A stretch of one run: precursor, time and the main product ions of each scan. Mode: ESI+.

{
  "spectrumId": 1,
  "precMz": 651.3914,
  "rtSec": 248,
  "peakList": [[105.0705,5],[121.0901,5],[161.0038,4],[169.1325,4],[169.1585,4],[212.1243,4],[233.1605,6],[234.1202,4],[258.0361,4],[268.0938,15],[290.0872,4],[294.2146,4],[324.0810,5],[366.1182,4],[451.2120,19],[452.2243,5],[540.0200,5],[615.3859,4],[633.3729,22],[634.3874,8],[635.4077,4],[651.3926,100]]
}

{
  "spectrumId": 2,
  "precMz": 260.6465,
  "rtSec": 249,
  "peakList": [[107.0509,22],[121.0652,8],[126.0256,34],[127.0322,17],[152.0045,10],[157.0673,5],[163.1139,5],[170.0748,35],[177.1278,38],[178.1317,9],[185.0987,100],[186.1046,16],[189.1272,8],[199.1136,5],[202.1092,7],[217.1237,6],[222.1251,4],[229.0895,19],[230.0951,7],[235.1326,40],[236.1355,9],[249.1515,9]]
}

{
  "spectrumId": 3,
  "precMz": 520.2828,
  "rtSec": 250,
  "peakList": [[107.0823,5],[127.0339,12],[145.0425,7],[177.1288,6],[186.1022,7],[209.1163,5],[223.1272,5],[235.1359,9],[243.0579,5],[259.1218,5],[260.1263,6],[261.1434,17],[291.1994,10],[292.1998,17],[399.2086,28],[417.2181,100],[418.2238,25],[419.2241,5],[433.2109,15],[434.2387,5],[461.2041,21],[476.2935,10]]
}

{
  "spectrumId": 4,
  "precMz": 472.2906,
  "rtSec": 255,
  "peakList": [[95.0868,4],[99.0454,6],[101.0276,7],[115.0413,9],[123.1184,10],[144.0679,6],[145.0516,14],[159.0672,30],[175.0978,3],[201.1122,17],[211.1531,4],[216.1226,100],[217.1242,7],[242.1395,14],[258.1713,62],[259.1632,3],[275.1143,17],[284.1892,7],[417.2775,4],[457.2755,5],[472.2883,11]]
}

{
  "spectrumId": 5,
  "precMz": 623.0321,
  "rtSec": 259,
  "peakList": [[269.9391,4],[287.9468,5],[289.9424,7],[290.9272,4],[331.9544,12],[351.9599,8],[353.9567,4],[393.9706,22],[395.9661,5],[413.9769,14],[415.9721,15],[416.9569,4],[455.9871,20],[457.9836,6],[475.9936,24],[477.9900,34],[478.9879,5],[540.0068,94],[541.0093,13],[558.0175,32],[559.0222,4],[623.0332,100]]
}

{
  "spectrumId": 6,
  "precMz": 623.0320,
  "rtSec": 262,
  "peakList": [[125.9929,4],[269.9385,4],[289.9430,7],[291.9395,4],[329.9581,4],[331.9531,10],[351.9593,8],[353.9552,5],[373.9640,4],[393.9701,19],[413.9765,14],[415.9729,12],[455.9871,18],[457.9831,6],[475.9931,21],[477.9887,37],[478.9860,4],[540.0059,100],[541.0096,11],[558.0163,34],[559.0184,4],[623.0317,97]]
}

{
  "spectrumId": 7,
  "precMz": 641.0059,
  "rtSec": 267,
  "peakList": [[104.0491,11],[135.1175,7],[211.9403,7],[288.9230,8],[321.0043,8],[338.2160,7],[398.9101,7],[455.9792,9],[477.9795,9],[495.2595,7],[499.1905,8],[518.0096,7],[538.0299,8],[540.0126,16],[582.0064,7],[599.2917,7],[602.0191,100],[603.0308,10],[622.0258,13],[637.9811,7],[639.4048,7],[641.0142,25]]
}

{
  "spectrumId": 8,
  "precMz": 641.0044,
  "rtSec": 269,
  "peakList": [[213.1139,6],[232.0954,6],[255.1721,6],[277.1801,7],[285.1845,6],[291.2027,6],[388.0965,6],[405.2513,7],[519.0098,7],[520.2581,6],[539.9976,11],[540.9812,8],[562.0002,9],[575.9625,6],[582.0224,8],[601.8817,6],[602.0177,100],[602.0834,7],[603.0183,22],[604.0146,10],[606.1417,8],[637.9820,6]]
}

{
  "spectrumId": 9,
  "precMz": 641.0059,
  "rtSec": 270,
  "peakList": [[137.1320,10],[149.0634,6],[172.1000,7],[180.0674,8],[214.9167,8],[225.0377,6],[280.1507,9],[281.1517,7],[338.2201,6],[354.2177,7],[357.2512,7],[385.0861,11],[391.2498,8],[392.1232,7],[414.1395,6],[453.9824,8],[455.9809,7],[574.2799,7],[602.0220,100],[603.0334,31],[633.1161,8],[641.0072,18]]
}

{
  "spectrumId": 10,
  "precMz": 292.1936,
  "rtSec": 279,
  "peakList": [[95.0905,15],[99.0335,6],[99.0475,14],[102.0945,32],[113.0964,7],[115.0435,6],[116.1012,8],[123.1193,20],[124.1182,13],[144.0643,8],[145.0503,26],[159.0687,9],[173.1374,9],[187.0603,7],[202.1067,100],[203.1140,12],[216.1218,21],[227.1391,9],[228.1238,7],[245.1481,40],[273.1309,9],[284.1866,9]]
}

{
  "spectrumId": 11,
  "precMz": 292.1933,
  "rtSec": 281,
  "peakList": [[99.0472,8],[102.0943,29],[107.0494,7],[111.0817,8],[123.1154,18],[126.0581,7],[145.0487,32],[159.0678,9],[162.0758,12],[173.0714,7],[177.1258,7],[200.1475,7],[202.1088,100],[203.1172,15],[215.1047,7],[216.1232,29],[219.0915,9],[227.1378,15],[228.1252,9],[245.1447,13],[246.1474,11],[284.1863,10]]
}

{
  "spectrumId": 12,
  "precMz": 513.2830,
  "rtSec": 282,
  "peakList": [[103.0599,4],[135.0808,4],[140.0698,4],[156.0779,5],[160.0990,4],[170.1231,5],[187.1062,3],[204.1003,4],[220.0984,4],[261.1079,4],[272.0986,3],[277.1533,3],[313.1649,4],[328.0973,4],[341.2020,4],[351.0229,3],[355.7104,4],[371.8381,5],[387.2154,32],[388.2105,14],[405.1756,5],[513.2795,100]]
}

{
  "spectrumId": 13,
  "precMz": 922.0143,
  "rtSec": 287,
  "peakList": [[129.1041,6],[170.0429,5],[214.1578,5],[233.1075,5],[277.1793,5],[281.0027,6],[305.1712,28],[309.2583,5],[331.1856,6],[348.1978,5],[365.1796,6],[367.1574,5],[383.2712,5],[395.1728,5],[433.9334,5],[495.3237,6],[622.0325,5],[648.2271,5],[788.8037,5],[790.0023,6],[905.9729,6],[922.0101,100]]
}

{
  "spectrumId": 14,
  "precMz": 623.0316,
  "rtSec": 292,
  "peakList": [[269.9361,4],[287.9465,5],[289.9446,8],[291.9407,4],[331.9542,13],[333.9516,4],[351.9593,9],[353.9570,5],[373.9641,5],[393.9706,26],[395.9654,5],[413.9764,16],[415.9723,15],[455.9867,21],[457.9832,7],[475.9931,24],[477.9895,43],[478.9878,4],[540.0058,100],[541.0071,11],[558.0162,34],[623.0324,98]]
}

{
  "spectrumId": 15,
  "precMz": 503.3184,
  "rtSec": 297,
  "peakList": [[117.0714,5],[129.1031,5],[165.1281,4],[171.0789,8],[177.0267,5],[178.0945,4],[184.0910,5],[185.0967,4],[189.0401,4],[219.0609,5],[261.1329,8],[319.1352,100],[320.1439,14],[337.2028,5],[341.0036,4],[392.1844,4],[427.3018,5],[439.8288,5],[485.3052,46],[486.3178,19],[487.3276,10],[503.3174,67]]
}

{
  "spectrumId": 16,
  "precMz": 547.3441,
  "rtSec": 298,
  "peakList": [[115.0979,2],[199.0890,2],[220.0981,3],[224.0355,6],[305.1601,6],[309.1884,2],[363.1607,56],[364.1725,10],[365.1757,4],[383.1679,2],[389.1559,2],[471.3272,2],[489.3454,4],[494.0002,3],[529.3343,72],[530.3374,20],[531.3489,10],[547.3444,100]]
}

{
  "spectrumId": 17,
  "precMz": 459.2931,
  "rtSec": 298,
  "peakList": [[96.0890,4],[99.9940,5],[134.1048,5],[186.0811,8],[215.1437,8],[216.1538,7],[224.1594,4],[231.0519,5],[255.1795,5],[275.1097,100],[276.1195,13],[286.0720,6],[300.9783,5],[313.2060,6],[336.1841,5],[384.2808,5],[401.2835,5],[440.3023,5],[441.2198,7],[441.2808,66],[442.2825,26],[459.2911,68]]
}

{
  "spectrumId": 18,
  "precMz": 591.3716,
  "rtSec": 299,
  "peakList": [[156.0673,1],[349.1850,2],[407.1907,23],[408.1856,3],[515.3483,3],[516.3599,1],[533.3658,4],[534.3741,2],[573.3606,39],[574.3610,10],[575.3685,4],[591.3727,100]]
}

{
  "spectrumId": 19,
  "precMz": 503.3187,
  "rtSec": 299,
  "peakList": [[173.0998,4],[184.1622,5],[190.0452,4],[198.1378,4],[254.9405,4],[261.1362,9],[275.0685,4],[319.1350,100],[320.1403,13],[331.1075,4],[337.1765,4],[347.1511,6],[365.1546,7],[369.1354,4],[427.2971,4],[427.3414,4],[445.3225,9],[485.2550,4],[485.3110,87],[486.3110,30],[487.3224,5],[503.3177,89]]
}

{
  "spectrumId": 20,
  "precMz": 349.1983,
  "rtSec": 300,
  "peakList": [[95.0788,7],[102.0938,14],[136.0399,7],[145.0362,6],[145.0566,7],[160.0689,6],[186.0967,6],[202.1115,12],[208.0641,7],[228.1288,15],[229.1262,6],[233.0465,6],[247.0926,9],[271.1305,7],[291.1560,8],[319.1590,7],[329.1294,7],[331.1860,11],[332.1985,7],[347.1472,16],[347.1844,66],[349.1982,100]]
}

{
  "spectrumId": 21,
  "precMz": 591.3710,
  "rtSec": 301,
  "peakList": [[349.1906,3],[350.1870,2],[407.1927,19],[408.1885,6],[515.3471,4],[533.3629,4],[573.2856,1],[573.3599,38],[574.3710,9],[575.3612,2],[591.3724,100]]
}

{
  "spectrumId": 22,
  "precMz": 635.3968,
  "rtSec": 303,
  "peakList": [[321.0644,1],[361.1969,1],[379.2160,1],[451.2106,6],[452.2215,2],[486.2914,1],[559.3937,2],[577.3857,5],[578.3926,1],[599.5252,1],[617.3908,25],[618.3898,11],[619.3810,2],[619.4090,2],[635.3975,100]]
}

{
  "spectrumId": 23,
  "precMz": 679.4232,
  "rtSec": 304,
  "peakList": [[103.0416,1],[132.0847,1],[160.9263,1],[192.1358,1],[203.0723,1],[207.1035,1],[239.0320,1],[288.9366,1],[302.0390,1],[303.1861,1],[359.2569,1],[374.1683,1],[403.1337,1],[495.2392,9],[496.2567,1],[603.4155,1],[621.4127,4],[622.4158,1],[661.4185,18],[662.4152,4],[663.4240,1],[679.4249,100]]
}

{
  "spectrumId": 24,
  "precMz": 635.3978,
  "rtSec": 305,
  "peakList": [[131.0826,5],[157.0906,5],[168.1795,5],[181.1030,7],[186.1104,5],[207.1186,7],[215.0453,5],[228.0832,5],[277.1603,5],[305.1683,6],[327.1119,7],[335.0563,6],[349.1620,5],[363.2316,6],[379.2096,5],[394.2080,7],[451.2197,16],[502.0660,6],[577.4035,6],[617.3836,14],[633.4013,5],[635.4025,100]]
}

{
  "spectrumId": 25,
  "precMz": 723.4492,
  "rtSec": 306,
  "peakList": [[103.0407,3],[158.1137,3],[174.0548,3],[175.0975,3],[184.0742,5],[185.0977,3],[219.1231,3],[259.1376,3],[263.1277,3],[293.1891,4],[365.1511,3],[449.1464,3],[539.2657,3],[560.2634,3],[577.2067,3],[589.2169,3],[657.3842,3],[665.4730,4],[705.4399,11],[706.4406,6],[707.4310,3],[723.4481,100]]
}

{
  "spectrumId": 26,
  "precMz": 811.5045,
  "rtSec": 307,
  "peakList": [[161.0934,9],[173.1309,6],[177.1178,6],[211.1149,8],[223.0973,7],[274.1791,6],[295.1328,6],[297.1603,7],[321.2108,6],[333.2000,20],[365.1828,6],[367.1811,16],[404.1805,6],[416.3020,6],[454.1910,9],[499.3015,8],[501.2440,6],[573.2213,6],[717.3414,7],[769.4589,6],[786.4381,7],[811.5048,100]]
}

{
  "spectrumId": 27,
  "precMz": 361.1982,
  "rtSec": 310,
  "peakList": [[95.0513,5],[102.0900,13],[107.0649,7],[150.0733,6],[155.0074,6],[174.0858,6],[177.0919,9],[181.0313,9],[184.1301,9],[202.1136,10],[216.1389,6],[220.8627,7],[226.1136,8],[233.1526,10],[273.1117,12],[285.0932,5],[329.1769,18],[333.1977,6],[334.2087,6],[340.2119,6],[349.1630,5],[361.1949,100]]
}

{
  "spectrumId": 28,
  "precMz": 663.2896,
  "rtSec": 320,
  "peakList": [[107.0881,4],[109.1019,9],[123.1201,3],[133.1040,4],[155.0062,5],[161.1391,3],[207.1752,3],[261.1099,6],[263.2417,8],[302.0496,4],[329.1766,3],[333.2065,3],[334.2060,6],[335.2207,18],[337.2735,100],[338.2373,5],[338.2737,18],[398.2531,3],[602.0217,3]]
}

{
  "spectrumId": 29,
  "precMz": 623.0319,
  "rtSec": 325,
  "peakList": [[269.9374,4],[287.9480,5],[289.9429,7],[329.9588,4],[331.9538,12],[349.9647,4],[351.9600,6],[353.9561,6],[373.9671,4],[393.9708,22],[413.9764,15],[415.9710,14],[455.9867,21],[457.9848,5],[475.9936,23],[477.9894,40],[478.9843,5],[540.0058,97],[541.0084,10],[558.0157,35],[559.0175,4],[623.0321,100]]
}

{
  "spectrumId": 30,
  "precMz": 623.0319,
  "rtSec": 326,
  "peakList": [[269.9383,4],[289.9441,6],[311.9460,5],[331.9537,10],[333.9481,5],[351.9594,11],[352.9452,5],[353.9551,5],[373.9637,4],[393.9721,21],[395.9672,5],[413.9771,15],[415.9722,12],[455.9872,20],[457.9839,4],[475.9942,25],[477.9892,36],[478.9926,5],[540.0060,99],[541.0062,12],[558.0177,35],[623.0319,100]]
}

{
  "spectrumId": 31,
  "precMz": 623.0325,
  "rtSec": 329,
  "peakList": [[125.9934,4],[269.9349,4],[283.0202,4],[289.9432,5],[331.9549,10],[333.9498,4],[351.9583,9],[353.9545,4],[393.9685,22],[413.9770,13],[415.9725,12],[455.9873,16],[457.9862,6],[475.9933,22],[477.9884,38],[478.9872,4],[540.0060,100],[541.0106,9],[558.0160,30],[559.0192,4],[623.0315,93]]
}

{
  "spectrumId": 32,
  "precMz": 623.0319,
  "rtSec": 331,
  "peakList": [[287.9474,5],[289.9445,8],[329.9581,4],[331.9546,11],[351.9594,9],[352.9451,4],[353.9553,6],[373.9645,4],[393.9705,23],[395.9660,4],[413.9762,16],[415.9716,14],[455.9878,20],[457.9840,7],[475.9942,24],[477.9899,38],[478.9856,5],[540.0069,100],[541.0074,14],[558.0168,35],[559.0206,5],[623.0338,92]]
}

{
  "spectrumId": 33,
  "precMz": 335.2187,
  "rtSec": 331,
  "peakList": [[99.0471,6],[107.0517,6],[111.0616,7],[121.0346,6],[154.0715,9],[159.0327,5],[172.9518,5],[185.0664,5],[189.0232,6],[191.0739,6],[195.1005,9],[197.1635,5],[202.1127,12],[221.0297,6],[237.0290,7],[237.0776,5],[243.1404,5],[251.0512,5],[284.1901,6],[287.1416,5],[333.1949,12],[335.2162,100]]
}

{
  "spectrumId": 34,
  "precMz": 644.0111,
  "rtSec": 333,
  "peakList": [[119.0500,8],[120.0795,8],[125.9964,8],[188.0911,11],[258.3061,8],[282.9839,7],[305.2040,8],[311.0640,8],[323.2163,8],[331.1852,100],[332.1882,24],[333.1940,22],[335.2203,59],[336.1880,7],[336.2263,22],[338.2718,11],[363.2155,22],[365.1717,10],[379.1942,10],[582.0091,14],[602.0206,22],[644.0110,26]]
}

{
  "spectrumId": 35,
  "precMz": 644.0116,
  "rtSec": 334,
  "peakList": [[331.1877,86],[332.1885,22],[333.2031,13],[335.2183,100],[336.2252,15],[602.0179,5],[644.0084,8]]
}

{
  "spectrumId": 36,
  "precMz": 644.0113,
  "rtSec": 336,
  "peakList": [[331.1883,100],[332.1907,21],[333.2048,72],[334.2032,12],[335.2178,51],[336.2263,4],[644.0151,9]]
}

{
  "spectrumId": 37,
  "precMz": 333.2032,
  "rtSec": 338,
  "peakList": [[123.1140,6],[129.0904,5],[139.0618,9],[149.1315,6],[154.0159,9],[165.0180,7],[171.9846,5],[176.0999,5],[187.0486,6],[191.1437,9],[201.0983,6],[202.1076,40],[216.1166,6],[273.1014,7],[277.1067,7],[292.1635,10],[317.0778,6],[329.2092,6],[331.1935,16],[333.2013,100]]
}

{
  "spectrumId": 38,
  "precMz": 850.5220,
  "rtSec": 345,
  "peakList": [[146.9821,34],[164.9934,8],[331.1914,5],[337.2746,16],[338.2740,5],[353.1701,9],[359.2494,8],[483.2491,82],[484.2534,30],[485.2427,4],[542.2001,3],[542.3224,100],[543.3248,40],[544.3210,7]]
}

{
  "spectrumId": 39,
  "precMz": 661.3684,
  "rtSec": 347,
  "peakList": [[169.0242,6],[180.1374,10],[221.0885,6],[258.1729,7],[331.1897,9],[335.1339,6],[351.2041,9],[352.1870,6],[353.1684,100],[353.2250,6],[353.2777,7],[354.1777,37],[355.1875,14],[357.2004,7],[365.1536,6],[365.1780,8],[367.1897,10],[368.1980,6],[380.2785,8],[383.1799,13],[542.2297,6],[583.9828,6]]
}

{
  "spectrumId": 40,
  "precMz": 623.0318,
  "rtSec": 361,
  "peakList": [[269.9366,5],[289.9435,7],[290.9252,4],[291.9371,4],[329.9591,4],[331.9546,12],[351.9601,9],[353.9532,5],[373.9638,4],[391.9765,4],[393.9699,22],[413.9766,14],[415.9717,13],[455.9873,18],[457.9875,5],[475.9924,20],[477.9897,36],[540.0057,100],[541.0089,14],[558.0182,32],[559.0245,4],[623.0330,99]]
}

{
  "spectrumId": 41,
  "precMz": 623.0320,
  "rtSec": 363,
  "peakList": [[269.9377,5],[287.9494,4],[289.9440,6],[290.9277,4],[329.9588,4],[331.9522,12],[351.9583,10],[353.9534,6],[393.9708,20],[395.9666,4],[413.9770,14],[415.9732,13],[455.9860,19],[457.9833,6],[475.9937,20],[477.9895,36],[478.9867,5],[540.0057,91],[541.0070,12],[558.0157,30],[559.0204,4],[623.0325,100]]
}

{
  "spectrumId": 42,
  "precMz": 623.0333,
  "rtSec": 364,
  "peakList": [[289.9431,4],[290.9264,4],[291.9396,5],[309.9526,4],[329.9605,4],[331.9537,11],[349.9642,4],[351.9617,9],[353.9561,4],[393.9699,23],[395.9661,6],[413.9763,15],[415.9743,13],[455.9874,20],[457.9839,7],[475.9943,21],[477.9890,41],[540.0064,96],[541.0091,13],[558.0172,34],[559.0205,5],[623.0323,100]]
}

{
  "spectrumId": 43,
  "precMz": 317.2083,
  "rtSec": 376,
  "peakList": [[97.0617,5],[97.1026,6],[107.0482,7],[115.0374,4],[123.1168,6],[135.1186,4],[141.0205,6],[145.0532,6],[163.1086,5],[167.1528,6],[181.0570,5],[187.0707,5],[187.1127,4],[221.1540,6],[232.0526,5],[243.0952,6],[257.3013,5],[258.1805,4],[260.0619,4],[263.0529,4],[291.1134,4],[317.2061,100]]
}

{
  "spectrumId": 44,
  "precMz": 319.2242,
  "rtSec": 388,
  "peakList": [[102.0956,6],[103.0916,5],[106.0775,5],[121.0659,6],[126.0571,5],[136.0769,5],[145.0539,4],[152.1096,4],[154.0906,7],[159.0686,6],[164.0461,4],[170.0791,4],[195.1319,4],[202.1052,13],[216.1196,6],[225.0877,5],[243.1250,5],[260.0567,5],[263.0524,4],[273.0691,5],[317.2060,7],[319.2204,100]]
}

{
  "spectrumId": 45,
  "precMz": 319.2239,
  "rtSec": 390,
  "peakList": [[95.0500,8],[107.0499,14],[117.0708,6],[121.0650,11],[123.1204,16],[133.0648,11],[135.0767,6],[145.1067,10],[147.0796,9],[149.1352,8],[150.0983,6],[157.0768,7],[157.1025,10],[163.0650,8],[164.1228,8],[173.0979,15],[177.1197,7],[179.0637,6],[221.0654,6],[255.1714,7],[273.1818,8],[319.2215,100]]
}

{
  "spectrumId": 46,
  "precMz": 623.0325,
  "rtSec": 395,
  "peakList": [[125.9940,4],[289.9431,9],[290.9301,5],[291.9392,4],[329.9580,5],[331.9536,15],[351.9589,8],[353.9566,5],[373.9635,4],[393.9710,21],[413.9766,15],[415.9715,15],[455.9880,20],[457.9858,6],[475.9936,23],[477.9893,39],[478.9857,5],[540.0055,100],[541.0102,12],[558.0162,33],[559.0222,5],[623.0323,84]]
}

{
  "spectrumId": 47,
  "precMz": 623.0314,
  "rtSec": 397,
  "peakList": [[287.9485,5],[289.9426,7],[291.9386,4],[329.9588,4],[331.9531,14],[349.9635,4],[351.9584,8],[353.9557,5],[393.9689,24],[395.9654,5],[413.9751,15],[415.9723,16],[455.9870,21],[457.9837,6],[475.9940,24],[477.9899,38],[478.9872,5],[540.0057,100],[541.0087,12],[558.0162,35],[559.0173,4],[623.0318,92]]
}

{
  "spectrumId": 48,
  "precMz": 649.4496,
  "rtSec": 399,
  "peakList": [[123.0371,2],[125.0233,2],[171.1196,3],[179.0696,2],[179.1165,2],[184.0762,4],[191.1023,3],[207.1020,3],[216.1384,2],[229.2066,2],[241.0804,3],[264.1602,2],[274.1835,2],[307.1862,2],[314.1249,2],[392.2079,2],[392.2662,2],[458.3692,2],[467.3195,5],[468.3018,2],[481.2923,3],[649.4496,100]]
}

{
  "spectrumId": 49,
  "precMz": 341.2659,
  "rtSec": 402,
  "peakList": [[102.0949,5],[119.0859,4],[127.0326,6],[145.0500,4],[155.9946,3],[158.0837,3],[164.9148,3],[186.0885,3],[191.1034,4],[218.1598,3],[231.0856,3],[260.1942,4],[280.9549,3],[282.1438,3],[283.2650,19],[284.2701,5],[324.3611,4],[333.1800,3],[339.1566,5],[341.2672,100]]
}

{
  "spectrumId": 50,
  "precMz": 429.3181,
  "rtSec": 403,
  "peakList": [[119.0874,5],[133.0706,4],[137.0650,4],[144.0925,4],[147.0841,5],[151.1061,6],[160.0443,5],[161.1196,4],[173.0986,7],[181.0046,4],[199.1169,7],[202.1061,11],[208.1297,6],[225.1673,6],[263.1856,4],[264.2663,4],[267.1682,4],[292.2106,6],[365.3142,5],[381.3043,4],[387.2073,4],[429.3185,100]]
}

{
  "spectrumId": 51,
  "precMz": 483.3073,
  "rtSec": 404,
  "peakList": [[147.0440,9],[163.0734,48],[171.0747,7],[173.0603,7],[201.0897,12],[202.0949,7],[255.1390,8],[260.0987,9],[283.1664,13],[301.1440,9],[309.2198,22],[324.3296,9],[325.2166,12],[341.1698,11],[379.2588,7],[423.2509,73],[424.2464,28],[437.3001,38],[438.3061,23],[451.2771,12],[465.2924,14],[483.3116,100]]
}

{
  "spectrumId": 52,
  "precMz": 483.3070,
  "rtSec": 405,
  "peakList": [[147.0410,14],[163.0738,53],[164.0773,17],[201.0907,15],[255.1425,8],[255.1681,9],[283.1264,12],[283.1731,18],[284.1359,13],[301.1449,13],[309.2204,22],[311.1985,8],[327.2236,10],[367.1998,8],[423.2493,66],[424.2468,13],[424.2762,11],[437.2986,59],[438.3045,17],[465.2951,11],[466.2973,12],[483.3080,100]]
}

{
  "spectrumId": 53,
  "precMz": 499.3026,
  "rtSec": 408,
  "peakList": [[161.0569,8],[173.0575,9],[184.0701,9],[187.0721,8],[203.0656,12],[273.1030,24],[287.1200,14],[325.2074,19],[327.2282,14],[339.1670,12],[343.1551,15],[353.2411,40],[355.2280,40],[357.1671,100],[358.1674,18],[373.2321,10],[467.2772,10],[481.3066,13],[496.3817,10],[497.2951,11],[497.3813,15],[499.2962,15]]
}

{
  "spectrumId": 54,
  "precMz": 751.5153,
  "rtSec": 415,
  "peakList": [[99.0838,2],[123.0496,2],[129.0523,1],[184.0741,2],[184.1717,4],[206.1427,2],[243.1367,1],[302.1937,2],[311.2913,4],[368.3513,12],[369.3648,4],[395.2148,2],[399.2181,3],[409.2195,2],[428.2804,2],[437.1974,2],[476.3985,2],[481.2244,2],[608.4265,2],[651.5468,2],[652.5369,2],[751.5198,100]]
}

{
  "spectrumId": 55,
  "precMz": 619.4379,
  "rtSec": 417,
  "peakList": [[287.9481,3],[289.9438,3],[329.9576,3],[331.9535,6],[333.9477,3],[351.9592,4],[373.9647,3],[393.9703,15],[395.9637,3],[411.9795,3],[413.9761,10],[415.9698,10],[416.9566,3],[455.9883,12],[457.9851,4],[475.9930,14],[477.9886,26],[478.9768,3],[540.0046,69],[541.0077,6],[558.0165,23],[619.4379,100]]
}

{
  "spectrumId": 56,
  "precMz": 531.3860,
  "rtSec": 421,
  "peakList": [[251.0505,4],[307.1080,7],[308.1135,1],[349.1809,1],[350.1822,1],[363.1732,11],[364.1700,1],[370.3276,1],[419.2426,1],[531.3870,100]]
}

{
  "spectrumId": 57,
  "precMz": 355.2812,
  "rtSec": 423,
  "peakList": [[100.0993,1],[111.0798,1],[123.1125,1],[131.0928,1],[147.1103,1],[149.0618,1],[173.0751,1],[184.0742,1],[191.0395,1],[193.1661,1],[227.1368,1],[258.1779,1],[282.3168,1],[295.2364,1],[296.3290,9],[297.3327,3],[306.1631,1],[311.2857,1],[338.3766,11],[339.3801,3],[353.3425,1],[355.2811,100]]
}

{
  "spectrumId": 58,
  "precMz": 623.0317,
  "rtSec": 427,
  "peakList": [[287.9432,4],[289.9416,7],[291.9372,4],[329.9586,5],[331.9533,12],[351.9591,10],[352.9429,4],[353.9571,5],[373.9640,4],[393.9697,23],[413.9759,15],[415.9722,16],[455.9867,19],[457.9807,7],[475.9921,24],[477.9884,37],[478.9863,5],[540.0053,100],[541.0067,11],[558.0164,35],[559.0174,5],[623.0317,84]]
}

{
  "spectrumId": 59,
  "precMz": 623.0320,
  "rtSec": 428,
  "peakList": [[125.9943,4],[245.9350,4],[269.9405,4],[289.9431,8],[291.9402,5],[309.9495,4],[331.9548,12],[351.9584,9],[373.9631,4],[393.9705,23],[395.9677,4],[413.9759,16],[415.9717,15],[455.9865,19],[457.9834,7],[475.9930,27],[477.9883,38],[478.9883,5],[540.0069,100],[541.0090,10],[558.0174,31],[623.0325,99]]
}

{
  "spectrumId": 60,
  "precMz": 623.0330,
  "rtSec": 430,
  "peakList": [[269.9375,6],[287.9480,5],[289.9440,6],[290.9290,4],[291.9394,4],[331.9531,12],[333.9490,4],[351.9594,9],[353.9573,4],[393.9704,25],[395.9664,4],[413.9769,14],[415.9724,12],[455.9868,17],[457.9813,6],[475.9931,25],[477.9880,37],[478.9924,4],[540.0065,100],[541.0093,13],[558.0168,32],[623.0328,99]]
}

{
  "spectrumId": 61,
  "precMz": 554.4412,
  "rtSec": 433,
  "peakList": [[102.0940,15],[115.0401,4],[123.1168,13],[283.2621,35],[284.2694,6],[299.1980,6],[340.3211,100],[341.3240,30],[366.3359,8],[554.4473,9]]
}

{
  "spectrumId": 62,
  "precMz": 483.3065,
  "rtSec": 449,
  "peakList": [[202.1149,4],[209.0795,3],[250.0044,4],[282.2857,3],[300.2961,3],[325.2784,3],[348.3592,3],[355.2279,4],[356.2044,3],[357.1732,4],[357.2413,74],[358.2435,15],[375.2466,6],[376.2433,3],[398.3106,3],[408.2076,3],[418.2472,3],[465.2962,7],[480.5551,10],[481.2916,10],[481.5529,16],[483.3056,100]]
}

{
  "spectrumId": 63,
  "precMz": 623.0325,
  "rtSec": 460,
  "peakList": [[287.9503,5],[289.9454,6],[291.9392,4],[317.2081,7],[331.1880,5],[331.9536,11],[351.9595,8],[373.9657,4],[393.9706,21],[395.9645,4],[413.9768,13],[415.9709,13],[455.9875,18],[457.9839,6],[475.9936,21],[477.9913,42],[478.9865,5],[540.0061,96],[541.0094,12],[558.0166,35],[559.0215,4],[623.0323,100]]
}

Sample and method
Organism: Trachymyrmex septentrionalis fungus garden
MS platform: maXis
Study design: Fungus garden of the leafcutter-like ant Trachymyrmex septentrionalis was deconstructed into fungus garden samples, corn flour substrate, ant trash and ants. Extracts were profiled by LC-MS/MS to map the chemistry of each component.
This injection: extract: dichloromethane:methanol 2:1; material: fungus garden; method: C18 reversed phase, ESI positive, maXis Q-TOF
Dataset: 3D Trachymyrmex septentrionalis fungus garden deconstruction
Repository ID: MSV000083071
